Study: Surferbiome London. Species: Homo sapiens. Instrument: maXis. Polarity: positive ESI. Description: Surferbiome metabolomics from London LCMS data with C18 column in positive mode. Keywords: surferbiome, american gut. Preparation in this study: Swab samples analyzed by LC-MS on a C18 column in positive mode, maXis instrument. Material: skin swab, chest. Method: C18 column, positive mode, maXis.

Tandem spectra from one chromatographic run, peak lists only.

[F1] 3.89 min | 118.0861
Mass | Intensity
99.0586 | 8
113.9642 | 11
118.0853 | 100

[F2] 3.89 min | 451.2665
Mass | Intensity
123.0768 | 10
183.0958 | 10
199.1166 | 11
228.1302 | 13
241.1398 | 14
259.1676 | 10
265.1031 | 10
305.1826 | 10
335.1851 | 13
393.2663 | 10
400.2448 | 11
449.2183 | 13
449.2502 | 42
451.2647 | 100

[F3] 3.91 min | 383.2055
Mass | Intensity
127.0748 | 76
153.0914 | 59
161.0968 | 70
225.1090 | 51
334.1258 | 55
339.2285 | 51
345.2187 | 51
347.1864 | 63
349.2056 | 100
364.2450 | 51
365.1984 | 58
381.1156 | 57
381.1912 | 59
383.2012 | 93

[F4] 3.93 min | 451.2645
Mass | Intensity
127.0373 | 13
129.0611 | 10
177.0812 | 12
185.0771 | 14
227.1263 | 15
251.1249 | 13
261.1296 | 10
335.1848 | 12
393.2246 | 11
417.2235 | 12
431.2307 | 11
432.2214 | 12
449.2516 | 58
451.2635 | 100

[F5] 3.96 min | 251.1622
Mass | Intensity
95.0810 | 24
115.9976 | 22
133.0938 | 24
151.1154 | 28
166.0814 | 25
175.1091 | 22
193.0872 | 20
202.0867 | 20
206.1478 | 21
209.0721 | 20
233.0897 | 25
233.1231 | 20
235.9848 | 24
251.1630 | 100

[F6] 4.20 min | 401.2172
Mass | Intensity
97.1006 | 30
109.1002 | 27
125.0957 | 50
149.0575 | 30
163.0734 | 31
175.0930 | 23
184.0768 | 23
227.1291 | 44
233.0796 | 22
243.1409 | 26
255.1731 | 24
277.2191 | 23
385.2283 | 22
401.2141 | 100

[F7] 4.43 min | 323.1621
Mass | Intensity
107.0462 | 76
115.1108 | 60
125.1105 | 62
133.0962 | 68
184.1336 | 58
185.0951 | 59
201.0905 | 61
202.1227 | 60
267.1549 | 74
270.0739 | 72
286.1971 | 60
287.1631 | 61
291.1958 | 73
307.1916 | 100

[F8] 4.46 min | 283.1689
Mass | Intensity
107.0482 | 100
108.0516 | 7
133.0657 | 9
147.0781 | 8
189.1254 | 26
283.1688 | 61

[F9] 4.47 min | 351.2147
Mass | Intensity
137.0636 | 9
139.0152 | 7
143.0971 | 7
151.0762 | 8
166.1173 | 8
169.0224 | 8
181.1247 | 7
197.0936 | 8
253.0374 | 8
307.2381 | 8
332.2300 | 8
334.1729 | 7
349.1909 | 17
351.2126 | 100

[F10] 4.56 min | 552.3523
Mass | Intensity
157.0869 | 20
179.0735 | 21
184.0721 | 21
265.1378 | 22
290.2098 | 53
291.1620 | 16
291.2122 | 16
337.1061 | 15
382.2536 | 15
519.3406 | 20
520.3468 | 20
549.3087 | 20
550.3157 | 27
552.3509 | 100

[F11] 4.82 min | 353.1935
Mass | Intensity
94.0739 | 27
107.0825 | 31
117.0878 | 22
159.1165 | 21
167.1035 | 33
182.1135 | 23
196.0960 | 22
211.0863 | 21
251.1283 | 21
289.1777 | 21
301.1126 | 24
334.2932 | 21
351.2214 | 36
353.1955 | 100

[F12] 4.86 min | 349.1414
Mass | Intensity
99.0862 | 25
171.0832 | 27
193.0872 | 27
216.1353 | 25
217.0949 | 27
253.1386 | 25
267.1677 | 25
309.1575 | 26
327.1821 | 27
333.1624 | 27
333.2061 | 38
347.1380 | 32
347.1788 | 49
349.1407 | 100

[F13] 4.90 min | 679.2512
Mass | Intensity
125.0942 | 6
221.1154 | 6
335.2186 | 11
337.1031 | 71
338.1048 | 9
351.2132 | 5
365.1354 | 100
365.2256 | 4
366.1387 | 20
416.2422 | 5
486.2456 | 4
627.3475 | 9
659.4080 | 5
676.3656 | 4

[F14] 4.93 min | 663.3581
Mass | Intensity
145.0977 | 39
173.1190 | 34
227.1302 | 89
287.1594 | 35
337.1049 | 100
347.1825 | 48
349.1965 | 36
351.2130 | 37
415.2443 | 45
457.2448 | 47
475.2528 | 54
627.3435 | 54
661.3953 | 35
663.3629 | 45

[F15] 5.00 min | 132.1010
Mass | Intensity
86.0944 | 78
87.0975 | 9
88.0406 | 16
132.1015 | 100

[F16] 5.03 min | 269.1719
Mass | Intensity
105.0699 | 17
135.1172 | 15
140.0391 | 16
193.1214 | 19
195.1061 | 14
196.1209 | 16
205.1938 | 15
211.1439 | 14
211.2016 | 14
228.9806 | 15
251.1691 | 16
252.2003 | 23
253.1071 | 16
269.1715 | 100

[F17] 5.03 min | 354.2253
Mass | Intensity
91.0521 | 13
95.0829 | 21
105.0401 | 14
109.0961 | 15
121.0958 | 13
127.1061 | 15
163.0757 | 13
201.1381 | 13
279.2284 | 21
297.2101 | 18
317.1727 | 13
337.2251 | 16
352.2150 | 20
354.2246 | 100

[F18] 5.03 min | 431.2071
Mass | Intensity
83.0838 | 15
111.0473 | 18
111.0838 | 14
129.0521 | 14
133.0636 | 100
134.0673 | 29
233.0776 | 15
279.1280 | 17
297.1342 | 49
298.1448 | 15
395.2784 | 23
399.2351 | 19
411.2757 | 16
429.2852 | 13

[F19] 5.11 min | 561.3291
Mass | Intensity
97.0645 | 68
125.0947 | 70
129.0882 | 68
157.0850 | 79
171.0984 | 71
175.1096 | 73
189.1122 | 73
217.1419 | 100
373.2188 | 75
387.2330 | 83
401.2132 | 72
429.2375 | 72
525.3046 | 79
559.3167 | 85

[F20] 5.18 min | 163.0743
Mass | Intensity
91.0522 | 22
105.0317 | 80
119.0491 | 21
122.0983 | 23
125.9770 | 6
134.0749 | 21
135.1219 | 25
146.1067 | 21
149.0140 | 16
155.1397 | 20
163.0752 | 100

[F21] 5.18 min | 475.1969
Mass | Intensity
117.0893 | 62
117.1072 | 25
125.0928 | 25
143.1044 | 25
149.0588 | 100
150.0290 | 19
163.0753 | 78
193.0850 | 36
229.1492 | 20
341.0933 | 23
355.1638 | 19
356.1703 | 25
429.3347 | 24
475.2030 | 69

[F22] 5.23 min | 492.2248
Mass | Intensity
105.0310 | 40
149.0238 | 62
149.0602 | 48
150.0253 | 25
163.0742 | 100
164.0780 | 48
193.0830 | 24
213.1129 | 24
237.0765 | 57
295.1161 | 20
360.2751 | 19
369.1314 | 34
475.2069 | 19
475.3038 | 24

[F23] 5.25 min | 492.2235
Mass | Intensity
105.0319 | 28
123.0381 | 12
149.0230 | 45
149.0595 | 12
157.1144 | 11
163.0740 | 100
164.0756 | 17
221.1148 | 19
221.1484 | 14
237.0728 | 27
296.1182 | 12
394.2902 | 13
400.1695 | 13
475.2005 | 16

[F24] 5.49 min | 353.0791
Mass | Intensity
93.0759 | 38
104.8711 | 38
105.0320 | 39
113.0768 | 32
113.0916 | 32
127.1197 | 33
129.0477 | 31
151.0985 | 32
218.1245 | 35
269.1537 | 33
279.1922 | 35
299.1594 | 34
351.2357 | 44
353.0783 | 100

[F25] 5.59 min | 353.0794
Mass | Intensity
81.0688 | 32
133.0850 | 29
135.1179 | 31
165.1303 | 31
176.0779 | 26
198.1560 | 26
311.1854 | 31
331.2007 | 26
334.2502 | 25
335.1557 | 31
336.1900 | 28
351.1677 | 26
351.2119 | 31
353.0799 | 100

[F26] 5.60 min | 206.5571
Mass | Intensity
82.0382 | 79
97.0608 | 75
101.0231 | 90
105.0324 | 81
115.0706 | 74
161.9932 | 81
166.0947 | 89
189.1607 | 82
195.0122 | 84
195.0595 | 96
197.0153 | 81
197.0411 | 96
204.0561 | 100
205.0197 | 96

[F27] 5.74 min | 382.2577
Mass | Intensity
101.0249 | 57
103.9246 | 44
107.0823 | 45
137.0932 | 54
161.0883 | 45
179.1426 | 43
210.1486 | 47
264.1967 | 53
279.2451 | 47
346.2426 | 52
363.1973 | 45
365.2629 | 62
380.2354 | 42
382.2570 | 100

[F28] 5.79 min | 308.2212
Mass | Intensity
95.0908 | 35
98.0916 | 34
112.0834 | 36
112.1234 | 33
125.0662 | 34
135.1174 | 34
164.1064 | 67
181.1625 | 46
192.1437 | 54
197.1413 | 41
215.1111 | 33
252.1659 | 43
290.2102 | 84
308.2233 | 100

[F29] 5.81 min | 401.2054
Mass | Intensity
127.1130 | 13
138.1006 | 15
149.0582 | 22
209.1184 | 12
271.0636 | 17
271.0910 | 16
289.0797 | 17
345.1410 | 24
346.2059 | 12
379.1713 | 15
383.2517 | 17
399.2783 | 12
399.3106 | 16
401.2062 | 100

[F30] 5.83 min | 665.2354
Mass | Intensity
173.1332 | 6
260.1992 | 5
267.1778 | 5
337.1040 | 100
338.1055 | 22
339.1158 | 7
349.1955 | 5
349.2290 | 5
351.1199 | 94
352.1250 | 30
353.0771 | 26
495.6579 | 5
662.3895 | 5
663.4130 | 10

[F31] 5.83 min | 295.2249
Mass | Intensity
95.0486 | 28
106.0674 | 22
121.1046 | 22
125.1350 | 24
137.0979 | 22
151.1473 | 23
155.1051 | 22
179.1411 | 27
191.1422 | 24
226.1093 | 23
247.2084 | 23
277.2171 | 22
279.2278 | 41
295.2242 | 100

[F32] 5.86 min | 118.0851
Mass | Intensity
82.0128 | 18
118.0863 | 100

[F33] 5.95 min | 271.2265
Mass | Intensity
97.0998 | 100
105.0340 | 55
109.1024 | 54
119.0838 | 55
123.0799 | 54
123.1162 | 59
135.1163 | 54
138.1356 | 53
139.1162 | 66
150.1055 | 67
157.1218 | 53
169.0717 | 74
197.1133 | 53
253.1800 | 63

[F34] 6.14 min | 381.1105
Mass | Intensity
153.9585 | 9
159.1190 | 9
160.1160 | 9
165.0866 | 10
221.2209 | 11
277.2128 | 9
302.2423 | 12
304.9432 | 11
319.2667 | 9
322.2501 | 9
322.3109 | 100
323.3172 | 21
363.3073 | 17
381.1121 | 85

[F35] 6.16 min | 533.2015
Mass | Intensity
105.0316 | 23
149.0613 | 9
160.9914 | 6
163.0747 | 32
164.0767 | 6
193.0846 | 5
197.0099 | 5
301.1093 | 5
351.1465 | 6
362.1270 | 100
363.1312 | 15
381.0993 | 9
399.1105 | 12
503.1382 | 17

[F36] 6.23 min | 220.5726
Mass | Intensity
99.0843 | 38
105.0322 | 100
110.1034 | 32
119.0838 | 35
163.0752 | 66
164.9870 | 29
178.9986 | 31
191.0570 | 32
197.0085 | 56
200.1755 | 35
203.1848 | 28
209.0682 | 34
215.0177 | 41
218.0715 | 33

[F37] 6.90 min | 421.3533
Mass | Intensity
85.0990 | 14
89.0588 | 29
133.0849 | 43
177.1117 | 22
180.9894 | 100
183.2105 | 13
198.9995 | 15
237.0527 | 20
239.1493 | 51
293.1145 | 16
311.1247 | 11
349.1769 | 16
367.1881 | 22
421.3538 | 71

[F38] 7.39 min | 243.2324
Mass | Intensity
79.0500 | 7
89.0595 | 10
99.0805 | 7
103.0750 | 8
121.1011 | 7
125.0942 | 6
147.1154 | 10
148.9292 | 8
163.1437 | 7
183.1022 | 9
187.1048 | 7
205.1961 | 7
217.0368 | 7
243.2330 | 100

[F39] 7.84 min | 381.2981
Mass | Intensity
81.0685 | 11
99.0792 | 11
109.1002 | 18
159.0060 | 11
159.1138 | 11
167.0350 | 11
208.1992 | 12
236.8925 | 12
250.0807 | 18
296.2409 | 11
339.1799 | 24
357.2010 | 24
362.3332 | 15
381.2988 | 100

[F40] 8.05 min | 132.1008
Mass | Intensity
86.0764 | 13
86.0949 | 100
86.9547 | 9
87.0975 | 13
95.9397 | 16
105.1073 | 6
111.0209 | 10
112.0138 | 29
114.0490 | 7
116.9695 | 12
132.1027 | 87

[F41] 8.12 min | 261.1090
Mass | Intensity
83.0421 | 13
123.0820 | 13
163.0723 | 12
163.1129 | 12
165.1272 | 13
171.0962 | 14
175.1107 | 13
177.0864 | 12
202.0965 | 12
218.1359 | 12
227.1673 | 13
243.2091 | 17
247.1526 | 16
261.1122 | 100

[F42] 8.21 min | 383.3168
Mass | Intensity
95.0833 | 10
109.1044 | 6
129.0905 | 6
155.1425 | 15
161.1135 | 7
163.1485 | 6
194.1909 | 6
204.1918 | 6
251.2384 | 6
321.1054 | 6
329.0870 | 6
349.2227 | 6
381.3493 | 10
383.3161 | 100

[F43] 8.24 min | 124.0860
Mass | Intensity
107.0605 | 8
107.1201 | 5
124.0852 | 100

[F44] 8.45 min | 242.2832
Mass | Intensity
85.0980 | 20
157.9749 | 10
158.0699 | 12
161.0932 | 8
162.0787 | 5
163.0875 | 10
174.0076 | 10
181.1970 | 10
183.0991 | 9
184.8003 | 17
209.1583 | 11
242.2856 | 100

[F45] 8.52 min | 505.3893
Mass | Intensity
95.0818 | 42
133.0833 | 65
175.1028 | 44
177.1109 | 99
184.2171 | 49
197.1103 | 45
210.1081 | 41
221.1364 | 59
373.2184 | 100
496.8911 | 77
499.3536 | 60
499.8510 | 63
503.3850 | 48
505.3937 | 71

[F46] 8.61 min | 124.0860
Mass | Intensity
79.8986 | 3
107.0580 | 4
114.9145 | 5
124.0860 | 100

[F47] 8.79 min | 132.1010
Mass | Intensity
84.0430 | 9
86.0942 | 46
87.1086 | 12
110.9581 | 9
111.0190 | 11
112.0191 | 10
115.0788 | 11
115.9654 | 10
132.1008 | 100

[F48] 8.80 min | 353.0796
Mass | Intensity
121.0943 | 40
125.0882 | 34
151.0958 | 34
163.0368 | 31
201.1665 | 30
205.1928 | 37
258.8667 | 33
264.0770 | 32
273.3372 | 39
283.2721 | 35
314.3273 | 38
337.2469 | 55
351.2151 | 100
353.0842 | 55

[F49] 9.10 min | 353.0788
Mass | Intensity
90.9724 | 35
126.1107 | 43
127.1151 | 41
151.0934 | 34
153.0938 | 43
241.2261 | 37
261.1039 | 42
267.2099 | 30
333.2043 | 84
351.1299 | 33
351.1769 | 31
351.2134 | 87
351.2575 | 32
353.0794 | 100

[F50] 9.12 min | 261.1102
Mass | Intensity
111.0608 | 9
127.1241 | 6
162.1118 | 7
163.1054 | 12
167.1078 | 12
201.0962 | 7
202.1405 | 10
203.0941 | 9
211.0949 | 10
219.1207 | 8
221.9102 | 6
228.8845 | 7
241.2386 | 10
261.1090 | 100

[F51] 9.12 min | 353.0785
Mass | Intensity
117.0921 | 18
137.0595 | 21
165.0533 | 15
187.1290 | 17
193.9888 | 16
213.2114 | 16
226.9578 | 17
252.2762 | 20
291.1890 | 17
311.1812 | 19
334.2079 | 16
334.2995 | 34
335.1877 | 15
351.2188 | 100

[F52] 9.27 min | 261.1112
Mass | Intensity
91.9764 | 7
109.0982 | 8
165.0866 | 5
173.2038 | 3
184.1067 | 4
184.9032 | 6
189.9267 | 1
207.1396 | 9
225.1452 | 9
226.1471 | 2
239.2084 | 6
261.1092 | 100

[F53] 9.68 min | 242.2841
Mass | Intensity
86.1040 | 4
107.0481 | 4
107.9653 | 4
123.0820 | 4
133.9827 | 4
173.9866 | 5
175.9666 | 4
176.1723 | 4
179.1238 | 4
184.8894 | 4
184.9786 | 4
202.1318 | 4
207.0906 | 5
242.2856 | 100

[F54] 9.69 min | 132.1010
Mass | Intensity
86.0943 | 34
87.0984 | 8
132.1002 | 100

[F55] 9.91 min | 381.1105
Mass | Intensity
124.0877 | 56
136.0896 | 100
145.0419 | 69
158.9636 | 56
176.0671 | 53
216.9224 | 58
227.1825 | 57
242.9212 | 70
258.1319 | 82
274.1236 | 54
335.2714 | 72
361.1886 | 54
379.1790 | 59
381.1159 | 83

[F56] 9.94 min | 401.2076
Mass | Intensity
83.0638 | 23
165.1144 | 19
166.1479 | 19
193.0871 | 22
200.1302 | 20
216.9396 | 25
219.0616 | 20
220.1633 | 21
246.1411 | 26
267.1513 | 21
316.1659 | 19
326.2800 | 20
333.1705 | 20
399.3040 | 100

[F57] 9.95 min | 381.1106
Mass | Intensity
106.9508 | 49
128.9504 | 29
174.9399 | 22
221.0875 | 25
226.9515 | 52
229.1098 | 38
242.9303 | 46
244.9223 | 29
263.2312 | 34
324.1901 | 24
338.1562 | 24
363.3121 | 36
381.1074 | 100
381.1158 | 37

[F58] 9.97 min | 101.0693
Mass | Intensity
79.0152 | 60
79.0691 | 41
79.9928 | 62
88.0202 | 66
89.0009 | 75
90.0022 | 58
97.0251 | 62
97.0486 | 46
98.0069 | 80
101.0707 | 100

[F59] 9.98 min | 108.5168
Mass | Intensity
77.9982 | 8
80.0124 | 36
82.9950 | 28
87.0011 | 63
90.0533 | 13
95.0112 | 38
96.0065 | 61
98.0126 | 100
98.9082 | 9
98.9513 | 30
98.9813 | 12
99.0051 | 20
99.9448 | 21
100.0104 | 28

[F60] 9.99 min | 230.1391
Mass | Intensity
105.0326 | 28
107.0573 | 17
118.9506 | 30
129.0746 | 15
141.9841 | 18
147.9553 | 16
148.9508 | 16
151.9865 | 22
168.9863 | 18
185.9668 | 18
196.1292 | 17
215.0204 | 16
221.1024 | 16
230.1380 | 100

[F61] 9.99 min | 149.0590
Mass | Intensity
88.9513 | 9
90.8988 | 10
97.9674 | 10
103.9549 | 10
105.0371 | 11
106.0370 | 9
115.9654 | 9
116.9703 | 20
120.0618 | 8
126.9694 | 10
131.9709 | 26
140.9509 | 10
141.9580 | 19
149.0594 | 100

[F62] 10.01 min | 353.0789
Mass | Intensity
135.0479 | 9
226.8887 | 12
233.8338 | 13
264.9175 | 8
286.8800 | 9
287.1157 | 13
300.9019 | 12
313.2145 | 13
326.8010 | 12
328.9499 | 9
332.8660 | 16
351.2100 | 14
351.2538 | 11
353.0781 | 100
